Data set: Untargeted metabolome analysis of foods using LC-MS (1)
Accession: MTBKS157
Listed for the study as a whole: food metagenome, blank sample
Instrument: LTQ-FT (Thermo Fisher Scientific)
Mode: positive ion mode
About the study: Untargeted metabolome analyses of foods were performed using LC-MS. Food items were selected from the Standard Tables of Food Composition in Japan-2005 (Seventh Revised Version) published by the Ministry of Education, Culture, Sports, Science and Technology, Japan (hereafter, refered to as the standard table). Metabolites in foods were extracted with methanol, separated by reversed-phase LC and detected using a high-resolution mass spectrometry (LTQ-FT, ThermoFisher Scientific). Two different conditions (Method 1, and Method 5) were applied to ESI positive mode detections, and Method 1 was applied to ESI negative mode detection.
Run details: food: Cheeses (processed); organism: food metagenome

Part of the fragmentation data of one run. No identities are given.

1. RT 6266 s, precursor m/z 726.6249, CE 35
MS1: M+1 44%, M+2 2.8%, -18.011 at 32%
mz	relative abundance
577.472	999
549.561	390
709.060	169
453.164	125
427.334	110
435.533	109
551.614	94
409.357	67
523.500	64
578.559	63
537.542	61
463.368	61
691.133	59
390.242	58
707.694	51
583.620	50
265.182	43
641.535	43
563.527	38
375.040	36
580.887	34
292.248	31
567.582	29
451.497	26
327.321	23
611.721	21

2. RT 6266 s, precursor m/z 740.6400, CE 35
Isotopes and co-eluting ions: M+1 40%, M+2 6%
mz	relative abundance
599.687	999
565.387	198
523.462	114
481.876	88
549.549	88
653.223	82
694.649	81
680.631	73
593.578	67
359.285	65
595.541	58
580.595	56
685.584	43
461.377	42
709.657	40
613.245	39
307.144	35
579.411	35
687.656	29
509.820	25
621.310	22

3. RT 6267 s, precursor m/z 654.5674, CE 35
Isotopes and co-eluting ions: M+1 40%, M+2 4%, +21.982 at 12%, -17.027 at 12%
mz	relative abundance
549.528	999
355.388	791
409.432	359
383.396	336
381.370	280
637.535	126
636.530	71

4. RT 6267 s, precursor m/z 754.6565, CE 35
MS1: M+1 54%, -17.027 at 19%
mz	relative abundance
481.722	999
549.553	803
577.767	673
451.498	401
720.670	393
613.597	383
491.892	362
523.165	271
605.544	269
410.385	243
705.211	225
552.606	215
547.488	211
594.536	195
551.629	195
453.249	190
633.837	159
693.550	152
635.440	142
565.525	119
564.841	114
575.738	113
465.569	108
439.462	106
437.438	88
576.571	81
618.100	74
622.897	73
356.416	67
718.790	57
737.028	57
416.394	56
438.339	56
585.879	56
607.303	52
489.179	47

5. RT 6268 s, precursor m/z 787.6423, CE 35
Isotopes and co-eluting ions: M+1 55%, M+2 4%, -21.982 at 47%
mz	relative abundance
615.548	999
531.460	898
559.434	840
587.504	773
530.544	677
321.369	462
505.546	389
504.607	317
529.554	278
614.609	216
617.737	210
319.294	207
489.471	150
503.086	145
320.293	118
560.971	108
769.438	107
643.581	100
671.526	98
503.688	96
616.566	96
642.647	92
467.259	88
586.561	86
613.408	82
515.439	74
588.584	66
465.299	58
523.530	52
632.607	52
741.634	51
440.442	51
533.622	49
723.943	47
591.305	47
557.738	44

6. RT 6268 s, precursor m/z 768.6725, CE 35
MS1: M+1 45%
mz	relative abundance
439.488	999
467.572	804
719.469	735
736.823	425
481.723	306
621.301	275
547.709	272
438.809	268
437.339	261
465.457	227
495.475	207
521.558	200
463.331	197
627.551	189
683.435	175
750.765	172
435.456	163
603.495	151
548.964	144
549.695	136
605.740	136
411.436	126
509.684	115
701.032	113
678.641	102
456.409	91
576.834	82
575.833	76
453.428	66
565.415	62
626.853	60
440.438	59
680.749	58
751.597	55
577.648	55
535.771	53

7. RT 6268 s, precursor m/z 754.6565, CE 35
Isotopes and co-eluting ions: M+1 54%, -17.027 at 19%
mz	relative abundance
425.410	999
707.642	880
615.551	713
465.294	659
577.564	479
591.652	439
409.374	378
739.743	342
454.842	336
514.856	281
475.201	276
579.961	256
563.504	255
481.369	228
501.585	198
597.769	194
453.012	192
693.445	186
553.763	182
565.419	180
257.139	177
593.492	146
585.639	146
543.000	134
566.794	128
594.629	124
467.392	120
578.240	118
469.542	116
726.797	116
561.731	113
438.513	112
549.579	110
441.534	102
614.918	96
605.456	87

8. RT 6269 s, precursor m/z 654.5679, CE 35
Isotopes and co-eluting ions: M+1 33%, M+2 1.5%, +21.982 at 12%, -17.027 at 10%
mz	relative abundance
549.599	999
355.394	950
409.372	446
381.318	310
383.341	268
637.342	217
412.400	28

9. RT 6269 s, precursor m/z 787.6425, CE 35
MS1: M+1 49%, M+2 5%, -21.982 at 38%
mz	relative abundance
531.583	999
559.481	735
615.563	663
505.485	524
586.977	355
530.233	307
529.406	280
614.592	274
587.685	266
321.266	248
515.473	209
503.330	206
489.431	200
293.337	192
642.724	145
643.513	128
504.294	121
319.283	118
558.071	113
501.348	110
533.662	103
466.296	97
467.374	89
737.685	89
560.549	84
516.385	77
542.316	76
493.522	72
769.628	69
727.175	67
770.387	66
517.632	64
279.212	63
656.869	62
528.653	61
544.552	61

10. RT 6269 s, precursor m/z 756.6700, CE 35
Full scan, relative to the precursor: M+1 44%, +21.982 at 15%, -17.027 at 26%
mz	relative abundance
615.533	999
425.348	907
451.429	819
437.275	776
707.524	643
560.448	589
535.252	490
467.101	472
453.504	451
435.162	411
577.498	406
591.785	382
465.363	315
563.578	310
712.997	299
537.482	242
473.412	233
450.274	222
601.839	206
607.492	170
680.885	169
648.648	168
738.653	165
455.168	165
414.427	164
439.410	143
467.849	132
481.808	132
523.576	130
725.266	111
255.114	100
641.643	93
657.629	92
317.287	92
479.494	88
498.534	79

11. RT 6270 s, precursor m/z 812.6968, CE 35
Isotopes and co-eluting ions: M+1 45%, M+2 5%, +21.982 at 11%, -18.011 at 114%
mz	relative abundance
529.484	999
639.627	895
530.494	654
531.463	476
532.871	426
319.353	416
763.402	349
632.789	278
640.576	270
523.624	234
778.611	186
612.580	172
611.716	171
467.464	166
591.283	119
504.724	111
750.709	101
741.780	95
605.600	92
493.554	91
666.374	91
663.776	89
643.438	87
781.709	85
563.838	83
703.830	82
585.319	82
734.574	80
555.653	80
794.396	79
479.414	75
652.087	75
726.750	72
481.579	72
642.658	66
586.838	66

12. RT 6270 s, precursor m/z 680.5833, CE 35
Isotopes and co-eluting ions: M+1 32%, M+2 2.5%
mz	relative abundance
383.408	999
549.482	880
665.535	424
521.503	394
411.429	372
437.385	366
577.590	317
382.269	224
493.426	206
524.676	166
408.654	157
664.719	150
576.611	131
646.442	123
439.374	123
452.651	106
381.384	98
465.414	76
407.330	75
482.558	69
516.365	61
356.716	60
454.296	58
575.960	57
412.656	54
384.384	52
485.790	50
509.570	45
385.333	42
554.704	40
528.359	40
394.243	38
468.395	36
639.989	35
471.672	32
484.327	29

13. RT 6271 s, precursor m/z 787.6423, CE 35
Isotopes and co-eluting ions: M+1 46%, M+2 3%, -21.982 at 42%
mz	relative abundance
531.597	999
615.618	769
559.588	516
587.561	505
321.317	423
530.472	277
558.503	211
505.538	170
504.498	162
614.674	139
320.265	121
643.837	109
467.565	93
515.460	92
319.396	89
529.508	89
617.214	84
613.731	79
642.627	79
493.701	79
769.749	76
533.403	72
503.428	63
293.131	61
489.414	59
295.250	53
669.261	45
506.688	41
557.535	36
586.557	34
698.982	33
585.783	32
703.666	29
683.567	27
699.606	27
487.503	26

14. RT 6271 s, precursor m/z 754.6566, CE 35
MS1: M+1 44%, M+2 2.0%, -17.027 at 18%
mz	relative abundance
615.535	999
437.353	580
425.376	522
475.456	441
671.324	432
591.367	413
453.377	348
689.750	294
578.990	243
535.349	224
549.451	218
707.829	213
563.693	191
451.484	190
487.680	180
440.262	178
593.157	166
461.259	166
710.347	161
363.251	155
439.275	145
584.869	144
411.188	141
467.432	135
458.817	135
725.442	134
669.652	127
536.465	118
738.013	117
529.773	115
608.794	108
597.389	107
698.779	104
574.922	91
468.755	89
501.866	87

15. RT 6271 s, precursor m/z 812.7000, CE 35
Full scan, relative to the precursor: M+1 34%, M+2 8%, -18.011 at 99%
mz	relative abundance
529.477	999
639.632	617
319.379	526
794.568	525
530.514	522
585.657	465
531.547	448
557.513	406
641.715	396
640.618	358
523.644	336
507.405	278
568.781	269
583.426	258
532.568	238
611.498	222
495.773	207
763.184	200
642.669	178
489.324	172
749.315	172
710.099	168
555.606	146
751.413	140
446.446	132
279.213	131
584.202	125
682.364	121
650.472	119
537.335	119
631.441	116
539.732	106
514.725	105
681.461	105
724.146	105
696.327	84

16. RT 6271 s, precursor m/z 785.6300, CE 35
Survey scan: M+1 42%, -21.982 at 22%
mz	relative abundance
529.497	999
319.234	906
613.529	899
503.562	821
612.829	269
615.245	267
524.651	179
641.606	172
557.560	168
502.569	166
493.664	151
642.797	144
453.338	133
640.784	125
467.698	122
385.360	119
585.457	109
321.227	108
515.478	103
551.170	103
595.811	86
625.872	81
531.518	76
265.193	73
767.442	73
532.308	67
559.957	67
578.685	62
615.856	61
721.230	60
599.839	56
725.603	53
501.564	52
669.782	51
489.499	50
496.532	48

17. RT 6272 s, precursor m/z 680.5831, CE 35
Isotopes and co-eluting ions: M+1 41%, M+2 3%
mz	relative abundance
576.610	999
575.507	912
383.371	862
381.378	537
407.370	509
409.417	352
408.451	306
384.378	229
663.682	226
410.421	224
664.668	188
509.594	117
453.403	115
411.387	79
547.758	71
467.462	65
523.424	61
526.886	61
662.891	58
646.621	52
436.434	48
435.327	46
485.151	41
470.988	38
263.187	38
548.675	25
645.511	25
438.288	25
237.170	22
412.321	22

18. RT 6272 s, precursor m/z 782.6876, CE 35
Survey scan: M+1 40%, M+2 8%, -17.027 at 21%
mz	relative abundance
764.556	999
509.701	709
554.686	458
452.945	455
512.386	451
424.276	445
624.190	398
438.412	371
451.467	363
666.358	337
500.609	336
737.364	328
739.694	322
593.381	302
583.526	248
496.697	243
525.422	240
620.806	223
445.386	221
420.100	213
529.493	208
575.566	181
635.091	178
536.796	170
680.699	162
572.548	160
347.219	138
313.286	137
573.431	136
533.596	129
521.583	128
603.668	120
437.307	120
719.788	120
679.565	115
439.190	114

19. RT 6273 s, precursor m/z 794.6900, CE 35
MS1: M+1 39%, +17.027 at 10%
mz	relative abundance
614.482	999
278.321	865
632.641	356
264.269	321
794.690	302
616.730	284
467.515	211
507.531	192
591.422	176
776.965	102
535.388	85
763.223	78
727.734	66
523.417	57
464.987	40
730.581	39
602.961	36
510.416	34
641.470	34
378.398	31
489.552	28
618.528	27
479.344	27
407.286	26
745.964	26
463.171	24
695.723	23
635.594	22
279.350	20
615.188	20

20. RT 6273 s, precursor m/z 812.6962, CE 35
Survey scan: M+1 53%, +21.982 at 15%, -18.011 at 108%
mz	relative abundance
529.561	999
530.552	698
639.619	465
640.539	454
585.527	235
794.581	233
763.364	183
555.223	140
482.400	123
507.651	106
642.769	97
631.527	97
467.714	96
320.973	94
466.560	85
748.688	83
745.425	80
556.602	76
641.627	76
494.926	70
513.374	69
616.321	68
584.509	67
523.520	67
251.001	67
551.542	64
318.662	59
586.645	58
725.710	57
697.695	56
632.715	56
516.537	56
675.176	56
317.236	52
555.898	50
635.217	49

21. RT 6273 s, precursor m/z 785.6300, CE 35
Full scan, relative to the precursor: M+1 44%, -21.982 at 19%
mz	relative abundance
529.485	999
613.570	672
585.531	452
557.417	435
641.493	329
319.392	290
503.582	210
501.399	157
502.880	130
321.233	130
615.460	119
467.522	108
453.525	106
612.682	106
515.545	99
736.325	87
531.491	78
715.761	76
507.384	68
523.641	61
293.281	60
569.820	55
481.459	54
753.332	50
627.037	49
559.637	47
727.897	45
697.861	44
623.512	44
505.428	40
509.716	40
295.190	38
527.464	36
465.687	31
493.418	30
537.554	30

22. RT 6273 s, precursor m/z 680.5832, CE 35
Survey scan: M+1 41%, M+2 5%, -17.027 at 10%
mz	relative abundance
576.588	999
383.423	813
381.252	650
575.573	609
409.376	391
382.262	320
384.387	299
407.297	295
408.319	255
410.390	227
664.445	193
663.379	181
523.450	117
548.633	110
509.440	92
355.361	70
411.448	59
436.500	55
527.097	50
631.954	39
471.011	32
481.465	31
437.357	29
495.493	28
617.665	27
264.322	22

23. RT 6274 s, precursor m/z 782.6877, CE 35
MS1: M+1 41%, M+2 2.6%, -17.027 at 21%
mz	relative abundance
451.385	999
764.670	886
765.585	863
439.537	846
733.561	845
453.042	719
565.583	643
751.236	578
509.665	565
630.417	542
654.449	527
552.662	439
650.614	363
469.529	359
719.382	348
537.665	338
580.826	305
479.572	295
495.515	293
551.235	270
603.255	265
491.211	221
748.443	178
507.438	172
467.201	150
491.860	142
578.896	137
607.780	134
575.453	123
606.695	123
270.260	118
496.535	105
523.367	105
646.700	105
437.435	90
538.762	87

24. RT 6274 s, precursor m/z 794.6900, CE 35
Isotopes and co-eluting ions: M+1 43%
mz	relative abundance
745.573	999
467.444	941
507.391	677
614.570	541
493.499	514
489.501	468
535.550	354
465.549	285
463.545	273
591.564	270
763.484	240
632.657	237
573.688	233
479.348	211
661.631	189
563.312	188
776.178	183
762.754	166
777.201	159
281.118	136
545.726	124
734.911	117
523.344	112
616.671	110
593.630	109
727.531	109
564.192	104
590.751	100
653.445	87
575.551	77
547.677	76
521.370	69
601.640	65
551.608	64
508.102	63
603.057	62

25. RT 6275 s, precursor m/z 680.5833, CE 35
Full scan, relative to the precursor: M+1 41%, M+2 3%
mz	relative abundance
383.343	999
549.601	710
437.462	437
576.500	348
409.475	264
382.334	255
411.474	254
665.621	243
577.605	233
521.549	204
465.402	176
384.390	162
664.666	130
381.383	128
410.368	118
493.448	80
453.280	63
468.431	52
633.245	48
467.524	48
495.352	45
509.790	41
575.228	35
663.695	33
647.841	31
436.396	28
523.483	25
430.768	24
481.031	24
526.820	23
615.578	22
537.583	22
528.189	22
597.635	21
313.390	21
538.769	21

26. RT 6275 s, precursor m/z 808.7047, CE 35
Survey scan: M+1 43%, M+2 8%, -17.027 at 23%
mz	relative abundance
628.564	999
630.998	259
646.605	198
264.324	160
523.391	128
549.829	125
278.342	108
463.290	102
551.310	94
550.681	85
618.539	81
563.615	75
578.026	72
759.657	71
717.883	70
774.785	68
637.601	68
339.407	67
613.706	67
705.581	63
791.352	62
635.971	58
750.958	57
736.517	56
524.376	52
616.675	51
552.532	49
741.747	49
579.657	47
495.511	46
679.044	46
507.311	45
503.013	42
535.285	41
377.383	40
777.472	39

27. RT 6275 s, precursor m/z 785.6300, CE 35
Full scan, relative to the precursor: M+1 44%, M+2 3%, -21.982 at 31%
mz	relative abundance
529.479	999
613.613	766
503.360	593
557.475	440
319.286	417
615.530	264
501.561	222
293.306	182
585.632	155
549.842	111
505.420	111
641.712	110
569.690	105
531.372	105
453.406	101
495.518	99
767.633	96
493.553	90
479.273	86
528.661	82
321.287	79
559.542	74
379.948	72
292.060	70
465.666	67
655.930	66
523.462	62
437.484	61
555.679	57
749.280	57
584.939	48
556.419	47
545.446	47
587.136	43
301.191	40
721.634	40

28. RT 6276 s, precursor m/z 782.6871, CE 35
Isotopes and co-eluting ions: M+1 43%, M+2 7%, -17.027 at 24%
mz	relative abundance
765.602	999
527.725	659
637.428	606
611.806	436
523.642	432
590.474	395
555.684	363
585.529	360
639.594	348
652.518	348
452.467	307
442.472	294
620.727	291
353.310	256
680.672	245
526.712	243
438.135	235
493.363	230
516.969	229
428.398	227
454.342	220
495.796	206
586.660	203
602.743	193
647.137	171
579.531	169
568.590	167
525.403	166
513.183	163
664.996	159
484.700	157
689.624	142
773.419	141
722.542	135
690.417	128
263.897	127

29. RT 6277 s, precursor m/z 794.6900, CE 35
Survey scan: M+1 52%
mz	relative abundance
614.563	999
632.690	316
264.314	196
616.766	189
745.505	175
563.550	142
507.432	137
467.517	111
602.770	75
591.307	73
763.207	53
479.452	53
493.738	47
513.898	43
619.039	42
653.791	36
776.939	33
727.640	31
630.300	30
406.896	29
495.246	29
648.759	29
497.183	28
392.737	27
451.882	26
521.385	23
535.601	22

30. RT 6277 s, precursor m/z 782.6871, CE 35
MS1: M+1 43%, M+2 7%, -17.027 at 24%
mz	relative abundance
611.558	999
527.428	973
623.599	686
503.486	506
501.320	495
765.729	363
573.531	286
639.789	239
555.397	236
601.609	235
583.565	231
439.361	230
613.491	166
264.886	163
571.824	159
471.429	157
499.497	138
709.626	130
401.452	127
723.373	125
472.496	122
557.454	116
319.284	86
525.592	83
607.627	81
299.353	72
538.799	66
410.024	65
692.782	61
576.512	61
281.090	59
595.246	56
467.404	56
405.232	52
517.489	51
695.380	50

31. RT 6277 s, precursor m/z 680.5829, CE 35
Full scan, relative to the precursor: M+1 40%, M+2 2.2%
mz	relative abundance
383.402	999
549.447	648
576.498	528
437.485	445
409.413	368
384.356	272
521.450	247
665.542	220
408.302	205
577.555	200
664.364	194
411.467	152
410.352	137
407.479	124
381.370	116
465.527	112
439.472	106
385.389	67
495.589	59
493.492	54
436.424	51
575.576	49
481.689	48
454.436	42
633.435	36
548.422	32
510.675	26
650.865	25
547.545	25
327.196	23
355.373	22
482.688	22
617.364	21
523.461	21

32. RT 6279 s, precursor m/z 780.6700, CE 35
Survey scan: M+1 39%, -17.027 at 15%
mz	relative abundance
763.448	999
507.397	282
575.726	209
762.329	167
746.110	149
716.081	121
537.291	117
453.468	108
576.397	103
602.669	90
535.582	77
521.697	75
373.324	74
591.675	70
731.204	68
523.420	60
551.583	59
563.741	54
596.769	52
549.448	49
749.074	47
632.765	45
479.133	45
660.593	44
493.102	43
509.707	42
253.094	42
481.500	39
735.560	37
619.689	36
692.294	36
601.612	35
297.046	32
500.676	31
585.636	30
495.562	29

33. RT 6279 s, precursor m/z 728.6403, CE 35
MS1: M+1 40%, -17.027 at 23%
mz	relative abundance
523.551	999
578.572	593
551.553	266
550.522	225
579.545	222
710.061	208
711.484	195
577.600	164
710.816	128
552.662	128
465.442	125
435.687	100
423.384	88
427.400	85
591.265	84
501.537	77
697.512	69
549.916	69
683.721	68
524.621	64
679.546	64
436.800	61
453.556	60
454.253	56
464.514	55
483.423	53
477.729	52
564.501	52
573.615	51
496.603	49
643.598	49
611.563	47
565.332	44
642.623	44
663.587	42
409.445	41

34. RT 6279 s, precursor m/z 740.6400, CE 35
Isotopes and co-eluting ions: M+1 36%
mz	relative abundance
599.627	999
469.308	343
624.373	289
679.741	230
594.311	183
485.381	183
577.510	173
549.668	152
632.329	149
412.235	140
381.165	130
648.434	116
455.502	93
704.812	83
696.802	80
723.872	64
440.388	61

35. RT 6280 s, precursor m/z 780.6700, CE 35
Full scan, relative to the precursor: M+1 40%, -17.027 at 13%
mz	relative abundance
577.619	999
763.480	758
467.437	702
633.408	615
639.816	609
636.687	576
535.023	552
765.664	545
714.528	543
507.677	449
738.118	436
657.097	427
524.386	392
737.209	377
581.508	376
547.708	375
669.885	358
579.427	329
540.386	321
585.118	259
735.495	245
622.244	244
460.383	231
551.923	230
608.204	220
685.532	212
219.247	206
351.383	202
563.294	200
618.475	197
552.566	175
493.435	175
744.599	161
600.616	152
480.670	142
490.281	142

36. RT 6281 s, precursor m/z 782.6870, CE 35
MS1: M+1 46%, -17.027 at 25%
mz	relative abundance
527.491	999
611.641	664
555.550	599
501.471	539
583.545	532
623.401	378
601.735	297
291.169	271
639.584	255
317.269	238
612.926	220
463.403	164
725.116	132
685.581	130
533.423	126
667.977	123
529.414	121
495.240	119
453.379	104
504.467	101
613.859	100
273.234	86
466.414	84
503.480	83
383.795	79
595.561	78
579.786	74
493.565	66
381.336	66
491.261	62
536.526	60
334.094	58
573.414	53
681.651	53
563.511	52
433.687	48

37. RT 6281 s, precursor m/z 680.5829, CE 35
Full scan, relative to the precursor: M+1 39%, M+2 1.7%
mz	relative abundance
575.454	999
383.344	833
381.312	696
576.569	654
407.359	583
409.362	418
663.565	291
384.323	284
382.459	270
408.362	237
664.625	148
495.510	130
467.494	96
547.476	86
481.421	72
439.313	45
435.429	41
263.113	37
548.638	31
453.744	30
512.748	28
527.173	27
425.213	25
537.729	25
649.628	23
457.150	23
397.183	21

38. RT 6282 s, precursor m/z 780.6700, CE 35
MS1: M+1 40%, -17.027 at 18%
mz	relative abundance
763.206	999
762.112	410
664.252	305
524.481	301
496.336	266
676.375	228
468.161	226
679.690	207
718.989	191
709.727	190
678.056	184
523.409	143
508.930	134
607.779	124
694.294	124
722.747	120
347.230	116
619.461	97
656.728	95
669.450	94
575.369	90
437.348	86
341.304	84
638.762	80
331.252	78
660.749	72
745.953	68
482.523	64
552.323	61
618.778	55
526.757	46
542.276	46
407.311	46
243.259	33

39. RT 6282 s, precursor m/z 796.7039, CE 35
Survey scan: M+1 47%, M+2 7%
mz	relative abundance
467.479	999
747.763	394
491.543	326
493.436	291
519.575	268
547.593	216
575.519	180
465.264	140
746.786	136
521.522	114
279.301	98
523.401	85
729.623	79
760.390	74
468.519	63
765.339	61
615.762	61
778.585	61
508.429	59
509.499	47
634.040	44
593.875	43
551.573	41
536.546	40
602.755	40
621.566	37
439.242	36
303.249	34
763.844	33
634.764	32
573.609	31
469.456	31
311.365	30
540.851	29
631.524	25
548.415	25

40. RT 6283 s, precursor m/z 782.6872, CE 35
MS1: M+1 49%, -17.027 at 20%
mz	relative abundance
623.299	999
589.788	720
527.677	556
766.072	512
580.816	497
594.369	477
583.514	418
734.684	399
537.421	384
751.915	362
291.124	312
515.686	223
272.873	173
558.174	129
659.428	129
